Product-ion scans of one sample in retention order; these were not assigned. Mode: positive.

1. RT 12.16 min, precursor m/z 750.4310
**> 50 %** 709.3889 710.3865 711.3820
**15–50 %** 226.9511 712.3790 746.8549
**4–15 %** 83.0267 343.2025 430.9186 465.2166 491.2172 494.5623 508.6084 522.6054 664.9374 702.8680 747.8410 748.8677

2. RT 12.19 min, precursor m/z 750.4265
**> 50 %** 709.3831 710.3851 711.3817
**15–50 %** 712.3811
**4–15 %** 226.9487 387.2059 456.8300 494.5691 495.3753 521.2194 687.4752 709.1395 711.7773 713.3808 746.8555 747.8395 747.8552 748.8608

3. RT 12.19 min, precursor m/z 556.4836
**> 50 %** 158.9660 226.9516
**15–50 %** 106.0607 148.0067 215.0644 216.9242 226.1229 276.9350 301.1763 354.8922 366.9052 371.1607 459.4672 509.5301 526.3322 553.3928 554.3779 554.8839

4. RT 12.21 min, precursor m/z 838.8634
**> 50 %** 226.9501
**15–50 %** 158.9615 294.9360 362.9220 430.9095 498.9031 566.8914 634.8771 702.8566 770.8565
**4–15 %** 53.9995 90.9776 495.8521 600.8882 635.8886 704.8642 729.8624 771.8635

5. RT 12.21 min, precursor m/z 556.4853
**> 50 %** 158.9719 226.9551 227.9545 252.9082 256.2587 268.2682 279.2275 283.2162 404.9738 420.8878 455.3024 508.5312 509.5576 553.3358 553.3831 553.6174 554.3757 554.8847

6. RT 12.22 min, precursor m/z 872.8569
**> 50 %** 226.9488
**15–50 %** 362.9265 430.9154 566.8890 634.8790 702.8597
**4–15 %** 159.9680 237.1051 294.9386 363.2679 456.8326 460.8745 498.8970 703.3819 805.2998 806.0908 838.8315 843.6115

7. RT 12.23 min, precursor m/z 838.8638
**> 50 %** 227.0043
**15–50 %** 159.0001 295.0076 363.0121 499.0239 567.0236 635.0307 703.0351
**4–15 %** 174.0924 182.9729 186.1804 228.0065 293.0289 365.0131 431.0157 568.0240 569.0491 704.0730

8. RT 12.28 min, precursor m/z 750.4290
**> 50 %** 709.7141
**15–50 %** 710.7194 711.7145 712.7180
**4–15 %** 685.7540 693.6735 713.7236
**≤ 4 %** 653.6266 695.6819

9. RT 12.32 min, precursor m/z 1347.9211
**> 50 %** 685.5944
**15–50 %** 686.5993
**4–15 %** 226.9992 687.6016 1179.0676
**≤ 4 %** 133.0163 159.0024 567.0436 664.5947 682.9583 797.6870 830.0672 908.0396 1022.5161 1169.0652 1207.4359 1233.9899 1324.6277

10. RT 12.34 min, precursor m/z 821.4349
**> 50 %** 685.4351
**15–50 %** 161.1078 686.4383
**4–15 %** 136.0906 157.0989 200.9463 226.9517 230.9305 377.8774 430.9149 488.3332 498.9154 547.0288 685.3456 685.6271 687.4506 770.0427 809.6669

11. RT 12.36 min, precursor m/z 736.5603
**> 50 %** 226.9507
**15–50 %** 158.9603 362.9241 430.9118 672.6261
**4–15 %** 109.0993 277.1629 294.9375 404.9102 450.2586 498.8952 522.5977 634.8702 642.0023 666.7875 697.3251 698.4885 736.5501

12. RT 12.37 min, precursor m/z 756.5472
**> 50 %** 685.4337 711.3803 712.3828
**15–50 %** 686.4406 713.3842
**4–15 %** 226.9455 352.8948 362.9216 624.7607 687.4443 695.3461 710.3820 752.3995 753.4206 754.4218
**≤ 4 %** 145.1100 146.1240 688.4528

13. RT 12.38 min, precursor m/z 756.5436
**> 50 %** 711.3767 712.3790
**15–50 %** 685.4389 713.3840
**4–15 %** 226.9502 235.1255 430.9148 498.9100 686.4411 687.4370 712.4670 714.3928 752.4055 753.4236 754.4205
**≤ 4 %** 452.2989 710.3743 713.8563

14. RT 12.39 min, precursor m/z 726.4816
**> 50 %** 685.4341
**15–50 %** 686.4371
**4–15 %** 687.4390

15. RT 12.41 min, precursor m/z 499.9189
**> 50 %** 227.0035
**15–50 %** 158.9980 363.0097 496.6884
**4–15 %** 160.0038 174.1756 228.0047 229.0091 230.0412 295.0038 351.3154 358.0334 369.7976 431.0253 455.4511 458.4809 497.4430 497.6930

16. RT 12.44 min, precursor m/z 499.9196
**> 50 %** 227.0568
**15–50 %** 159.0364 229.0602 363.0985 496.8061 497.7991
**4–15 %** 102.9613 156.9806 170.8851 228.0601 295.0758 299.0575 321.0157 363.2491 364.0957 389.0473 450.9814 497.0703

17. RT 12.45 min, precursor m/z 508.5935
**> 50 %** 158.9977 226.9987 256.3244 275.2821 373.3013 439.2558 506.6815
**15–50 %** 127.0020 226.9752 301.2458 314.1299 347.2643 404.1960 434.1384 438.2335 448.8105 463.5378 505.4396

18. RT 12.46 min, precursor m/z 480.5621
**> 50 %** 158.9877 180.0516 227.0006 263.1844 350.4316 401.0245 411.2092 442.3981 444.5109 451.0484 478.7250

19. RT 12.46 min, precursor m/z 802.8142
**> 50 %** 227.0045
**15–50 %** 159.0003 363.0164 431.0140 499.0195
**4–15 %** 91.9490 136.1392 140.1771 146.1506 522.6696 567.0202 635.0323 663.6264 664.6113 701.4945 732.7254 759.5148 799.8715

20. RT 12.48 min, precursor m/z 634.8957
**> 50 %** 158.9616 226.9490 362.9237
**15–50 %** 430.9124 431.9134
**4–15 %** 129.9587 252.8789 294.9423 298.9056 363.9319 498.8935 499.9116 508.5312 566.8782 608.7427 619.6490 632.4471 633.3923

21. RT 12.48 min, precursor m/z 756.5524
**> 50 %** 711.3759 712.3801
**15–50 %** 226.9516 713.3834 714.3853 753.4180
**4–15 %** 216.9205 217.1110 362.9227 488.8591 503.4987 624.8399 685.4307 686.4344 686.9695 687.4600 715.3762 754.0888

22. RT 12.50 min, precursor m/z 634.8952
**> 50 %** 158.9612 226.9495 362.9248 430.9115
**15–50 %** 294.9350 431.9194 498.8984
**4–15 %** 227.9516 279.1857 282.3183 290.9617 328.3193 371.1543 432.9162 624.8425 631.3173 631.4276 632.4406

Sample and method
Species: Cyanobacteria
MS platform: maXis
Preparation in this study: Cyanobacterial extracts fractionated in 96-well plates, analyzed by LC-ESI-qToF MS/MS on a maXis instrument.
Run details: method: LC-ESI-qToF MS/MS, maXis
Data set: Cyanobacteria
